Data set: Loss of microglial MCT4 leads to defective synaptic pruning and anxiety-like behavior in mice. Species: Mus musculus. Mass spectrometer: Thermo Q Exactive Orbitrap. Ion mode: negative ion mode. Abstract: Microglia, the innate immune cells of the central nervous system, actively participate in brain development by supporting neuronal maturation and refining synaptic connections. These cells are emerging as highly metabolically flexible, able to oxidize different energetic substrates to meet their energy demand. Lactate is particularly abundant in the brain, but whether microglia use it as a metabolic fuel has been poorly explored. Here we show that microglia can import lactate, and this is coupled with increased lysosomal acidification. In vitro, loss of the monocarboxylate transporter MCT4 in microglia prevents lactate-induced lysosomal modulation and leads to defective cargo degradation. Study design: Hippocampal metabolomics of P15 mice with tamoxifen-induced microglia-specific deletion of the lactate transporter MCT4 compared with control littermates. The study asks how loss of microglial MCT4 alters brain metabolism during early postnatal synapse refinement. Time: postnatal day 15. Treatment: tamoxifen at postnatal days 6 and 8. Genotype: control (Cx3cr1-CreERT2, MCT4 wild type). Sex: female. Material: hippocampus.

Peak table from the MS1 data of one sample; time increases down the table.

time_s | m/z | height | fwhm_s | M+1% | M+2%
253 | 128.979 | 7.5e3 | 11 | - | -
253 | 234.981 | 5.2e3 | 7 | - | -
254 | 180.925 | 4.8e3 | 10 | - | -
254 | 322.948 | 4.0e3 | 5 | - | -
254 | 138.997 | 5.5e3 | 18 | - | -
254 | 151.061 | 4.1e3 | 10 | - | -
255 | 190.887 | 3.7e3 | 14 | - | -
255 | 198.965 | 2.7e4 | 11 | - | -
255 | 164.963 | 1.2e4 | 13 | - | -
255 | 260.852 | 7.2e3 | 14 | - | -
255 | 178.876 | 5.9e3 | 14 | - | -
255 | 255.960 | 4.9e3 | 17 | - | -
255 | 93.027 | 4.2e3 | 10 | - | -
255 | 264.854 | 4.1e3 | 13 | - | -
255 | 302.845 | 3.7e3 | 6 | - | -
255 | 125.059 | 3.6e3 | 8 | - | -
255 | 151.039 | 3.3e3 | 5 | - | -
256 | 337.796 | 4.3e3 | 29 | - | -
256 | 258.852 | 3.8e3 | 20 | - | -
256 | 139.039 | 3.8e3 | 13 | - | -
256 | 314.927 | 8.2e3 | 8 | - | -
256 | 94.039 | 4.8e3 | 5 | - | -
256 | 129.018 | 4.6e3 | 3 | - | -
256 | 185.081 | 4.6e3 | 22 | - | -
256 | 236.860 | 4.5e3 | 9 | - | -
256 | 112.998 | 4.1e3 | 6 | - | -
256 | 129.065 | 4.0e3 | 23 | - | -
256 | 234.932 | 3.5e3 | 18 | - | -
256 | 145.889 | 3.3e3 | 4 | - | -
257 | 80.024 | 3.9e3 | 37 | - | -
257 | 242.867 | 3.8e3 | 15 | - | -
257 | 254.906 | 3.3e3 | 7 | - | -
257 | 164.020 | 3.2e3 | 4 | - | -
258 | 186.876 | 3.9e3 | 8 | - | -
258 | 157.920 | 3.3e3 | 3 | - | -
258 | 119.931 | 2.9e3 | 4 | - | -
258 | 136.050 | 3.5e4 | 53 | - | -
258 | 244.874 | 4.2e3 | 4 | - | -
259 | 116.958 | 3.9e3 | 3 | - | -
259 | 140.977 | 3.7e3 | 16 | - | -
259 | 190.887 | 3.6e3 | 5 | - | -
259 | 189.077 | 3.3e3 | 6 | - | -
259 | 353.855 | 2.9e3 | 3 | - | -
259 | 162.887 | 8.9e3 | 5 | - | -
259 | 141.011 | 4.9e3 | 4 | - | -
259 | 98.972 | 4.0e3 | 21 | - | -
259 | 318.848 | 4.0e3 | 7 | - | -
259 | 229.011 | 3.4e3 | 6 | - | -
259 | 176.928 | 3.4e3 | 3 | - | -
260 | 261.853 | 3.9e3 | 14 | - | -
260 | 78.965 | 3.2e3 | 8 | - | -
261 | 292.946 | 4.5e3 | 18 | - | -
261 | 94.976 | 1.1e4 | 4 | - | -
262 | 161.889 | 6.9e3 | 2 | - | -
262 | 99.055 | 4.7e3 | 9 | - | -
262 | 183.875 | 3.4e3 | 3 | - | -
263 | 156.040 | 3.7e3 | 9 | - | -
263 | 227.004 | 3.7e3 | 10 | - | -
263 | 177.902 | 3.6e3 | 3 | - | -
263 | 233.923 | 3.4e3 | 11 | - | -
263 | 114.979 | 2.9e3 | 5 | - | -
263 | 144.029 | 2.8e3 | 4 | - | -
263 | 162.018 | 4.0e3 | 7 | - | -
264 | 147.048 | 3.6e3 | 17 | - | -
265 | 254.906 | 5.1e3 | 26 | - | -
265 | 130.058 | 3.4e3 | 5 | - | -
265 | 153.054 | 3.2e3 | 4 | - | -
265 | 242.941 | 3.1e3 | 6 | - | -
265 | 114.037 | 2.9e3 | 9 | - | -
266 | 115.002 | 6.5e3 | 7 | - | -
266 | 100.932 | 3.2e3 | 4 | - | -
266 | 96.971 | 3.1e3 | 6 | - | -
266 | 266.862 | 3.6e3 | 4 | - | -
266 | 142.061 | 3.6e3 | 11 | - | -
267 | 100.998 | 4.6e4 | 4 | - | -
267 | 256.865 | 4.0e3 | 18 | - | -
267 | 339.795 | 3.5e3 | 12 | - | -
267 | 233.978 | 3.3e3 | 10 | - | -
267 | 351.860 | 3.1e3 | 14 | - | -
268 | 85.003 | 5.4e4 | 25 | - | -
268 | 162.887 | 8.6e3 | 13 | - | -
268 | 83.026 | 4.9e3 | 7 | - | -
268 | 283.264 | 4.7e3 | 11 | - | -
268 | 136.014 | 4.3e3 | 7 | - | -
268 | 154.995 | 4.3e3 | 5 | - | -
268 | 269.861 | 3.3e3 | 11 | - | -
268 | 139.014 | 2.9e3 | 6 | - | -
268 | 115.002 | 5.0e3 | 3 | - | -
268 | 153.021 | 4.2e3 | 23 | - | -
268 | 183.102 | 3.6e3 | 5 | - | -
268 | 195.938 | 3.3e3 | 6 | - | -
268 | 157.068 | 2.9e3 | 5 | - | -
268 | 192.077 | 2.7e3 | 5 | - | -
269 | 139.075 | 3.0e3 | 4 | - | -
269 | 137.054 | 2.9e3 | 21 | - | -
269 | 125.023 | 3.9e3 | 32 | - | -
269 | 78.965 | 3.7e3 | 13 | - | -
270 | 135.030 | 5.7e3 | 30 | - | -
270 | 161.889 | 5.2e3 | 11 | - | -
270 | 270.860 | 3.6e3 | 14 | - | -
270 | 173.081 | 3.0e3 | 7 | - | -
270 | 216.928 | 3.6e3 | 9 | - | -
270 | 96.965 | 2.8e3 | 7 | - | -
271 | 272.860 | 4.7e3 | 28 | - | -
271 | 82.016 | 3.5e3 | 30 | - | -
271 | 189.077 | 3.2e3 | 6 | - | -
271 | 177.902 | 3.0e3 | 6 | - | -
271 | 180.940 | 3.7e3 | 4 | - | -
271 | 125.071 | 3.6e3 | 19 | - | -
271 | 137.023 | 2.7e3 | 2 | - | -
271 | 255.960 | 2.7e3 | 4 | - | -
272 | 199.133 | 3.8e3 | 21 | - | -
272 | 154.994 | 3.4e3 | 4 | - | -
272 | 161.912 | 3.3e3 | 4 | - | -
272 | 153.054 | 2.6e3 | 4 | - | -
272 | 118.965 | 4.2e3 | 5 | - | -
272 | 102.955 | 3.8e3 | 29 | - | -
272 | 138.997 | 3.5e3 | 12 | - | -
273 | 99.990 | 1.3e4 | 4 | - | -
273 | 80.000 | 5.2e3 | 11 | - | -
273 | 227.004 | 4.2e3 | 14 | - | -
273 | 165.040 | 3.7e3 | 10 | - | -
273 | 147.029 | 3.3e3 | 7 | - | -
273 | 238.953 | 2.8e3 | 5 | - | -
273 | 102.063 | 2.7e3 | 6 | - | -
274 | 103.013 | 8.2e4 | 23 | - | -
274 | 116.923 | 8.2e3 | 11 | - | -
274 | 116.932 | 6.6e3 | 18 | - | -
274 | 257.924 | 3.8e3 | 6 | - | -
274 | 146.071 | 3.3e3 | 7 | - | -
274 | 292.891 | 3.1e3 | 9 | - | -
274 | 154.995 | 3.1e3 | 3 | - | -
274 | 187.061 | 3.0e3 | 6 | - | -
274 | 115.002 | 5.3e3 | 5 | - | -
274 | 144.976 | 4.2e3 | 6 | - | -
274 | 101.979 | 3.0e3 | 6 | - | -
275 | 89.013 | 2.9e3 | 26 | - | -
275 | 144.073 | 2.8e3 | 3 | - | -
276 | 126.904 | 2.9e3 | 5 | - | -
276 | 92.024 | 8.0e4 | 4 | - | -
276 | 158.943 | 3.1e3 | 14 | - | -
276 | 154.050 | 2.9e3 | 3 | - | -
276 | 154.011 | 2.7e3 | 9 | - | -
277 | 276.942 | 3.2e3 | 5 | - | -
277 | 136.014 | 2.9e3 | 11 | - | -
277 | 151.039 | 4.0e3 | 12 | - | -
277 | 198.953 | 3.4e3 | 6 | - | -
278 | 311.013 | 4.0e3 | 15 | - | -
278 | 96.044 | 3.6e3 | 20 | - | -
278 | 318.848 | 3.4e3 | 7 | - | -
278 | 159.938 | 3.1e3 | 8 | - | -
278 | 91.029 | 8.1e4 | 4 | - | -
278 | 177.902 | 2.8e3 | 15 | - | -
279 | 162.018 | 3.3e3 | 7 | - | -
279 | 162.888 | 4.1e3 | 6 | - | -
279 | 313.931 | 3.3e3 | 22 | - | -
280 | 129.018 | 3.4e3 | 24 | - | -
280 | 99.990 | 1.4e4 | 3 | - | -
280 | 124.014 | 1.3e4 | 6 | - | -
280 | 142.024 | 3.7e3 | 10 | - | -
280 | 236.992 | 2.9e3 | 4 | - | -
280 | 362.050 | 2.8e3 | 4 | - | -
281 | 135.030 | 6.5e3 | 9 | - | -
281 | 123.038 | 3.1e3 | 21 | - | -
282 | 158.992 | 3.0e3 | 10 | - | -
282 | 176.928 | 2.9e3 | 7 | - | -
282 | 168.040 | 2.9e3 | 8 | - | -
282 | 147.048 | 2.8e3 | 6 | - | -
282 | 252.969 | 2.6e3 | 9 | - | -
283 | 135.029 | 6.1e3 | 4 | - | -
283 | 235.100 | 3.5e3 | 16 | - | -
283 | 252.103 | 3.7e3 | 4 | - | -
283 | 195.938 | 3.4e3 | 15 | - | -
283 | 123.044 | 3.2e3 | 24 | - | -
283 | 259.853 | 3.0e3 | 6 | - | -
283 | 162.099 | 2.9e3 | 17 | - | -
283 | 146.071 | 2.8e3 | 5 | - | -
283 | 153.091 | 2.7e3 | 6 | - | -
285 | 134.895 | 3.4e3 | 12 | - | -
285 | 91.029 | 8.7e4 | 5 | - | -
285 | 92.024 | 7.4e4 | 11 | - | -
285 | 135.030 | 8.0e3 | 7 | - | -
285 | 167.070 | 4.1e3 | 12 | - | -
285 | 256.865 | 3.7e3 | 10 | - | -
285 | 144.976 | 3.4e3 | 9 | - | -
285 | 180.940 | 3.1e3 | 9 | - | -
285 | 184.072 | 3.0e3 | 8 | - | -
285 | 100.932 | 2.7e3 | 8 | - | -
286 | 145.051 | 6.1e3 | 8 | - | -
286 | 175.945 | 2.7e3 | 4 | - | -
287 | 91.029 | 7.3e4 | 3 | - | -
287 | 116.923 | 6.8e3 | 9 | - | -
287 | 130.956 | 3.7e3 | 12 | - | -
287 | 153.054 | 2.8e3 | 8 | - | -
287 | 317.922 | 4.0e3 | 31 | - | -
287 | 159.938 | 3.4e3 | 7 | - | -
287 | 157.068 | 3.1e3 | 7 | - | -
287 | 100.008 | 2.8e3 | 3 | - | -
288 | 200.910 | 3.2e3 | 6 | - | -
288 | 139.014 | 2.7e3 | 5 | - | -
288 | 83.000 | 2.8e3 | 9 | - | -
288 | 162.018 | 2.8e3 | 5 | - | -
289 | 115.002 | 5.3e3 | 5 | - | -
289 | 175.953 | 3.2e3 | 13 | - | -
289 | 118.013 | 2.7e3 | 3 | - | -
290 | 75.018 | 3.6e3 | 12 | - | -
290 | 189.077 | 3.3e3 | 17 | - | -
290 | 92.024 | 8.1e4 | 9 | - | -
290 | 80.000 | 3.6e3 | 6 | - | -
290 | 191.056 | 3.4e3 | 4 | - | -
290 | 203.904 | 3.1e3 | 6 | - | -
290 | 167.045 | 2.7e3 | 8 | - | -
291 | 103.013 | 8.7e4 | 11 | - | -
291 | 91.029 | 7.7e4 | 5 | - | -
291 | 96.959 | 7.4e4 | 7 | - | -
291 | 172.993 | 3.5e3 | 5 | - | -
291 | 286.911 | 3.4e3 | 8 | - | -
291 | 213.149 | 3.2e3 | 7 | - | -
291 | 170.081 | 3.1e3 | 10 | - | -
291 | 169.122 | 2.9e3 | 15 | - | -
291 | 116.923 | 6.5e3 | 10 | - | -
291 | 130.058 | 3.6e3 | 23 | - | -
291 | 272.860 | 2.9e3 | 6 | - | -
291 | 252.103 | 2.7e3 | 8 | - | -
292 | 232.965 | 3.8e3 | 12 | - | -
292 | 149.034 | 2.7e3 | 9 | - | -
293 | 135.030 | 5.9e3 | 4 | - | -
293 | 222.955 | 3.1e3 | 6 | - | -
293 | 200.910 | 2.8e3 | 4 | - | -
294 | 151.061 | 3.2e3 | 5 | - | -
295 | 98.970 | 5.1e4 | 3 | - | -
295 | 92.973 | 3.7e3 | 16 | - | -
295 | 176.894 | 3.4e3 | 10 | - | -
295 | 138.997 | 3.1e3 | 5 | - | -
295 | 184.097 | 2.8e3 | 4 | - | -
297 | 137.023 | 3.8e3 | 23 | - | -
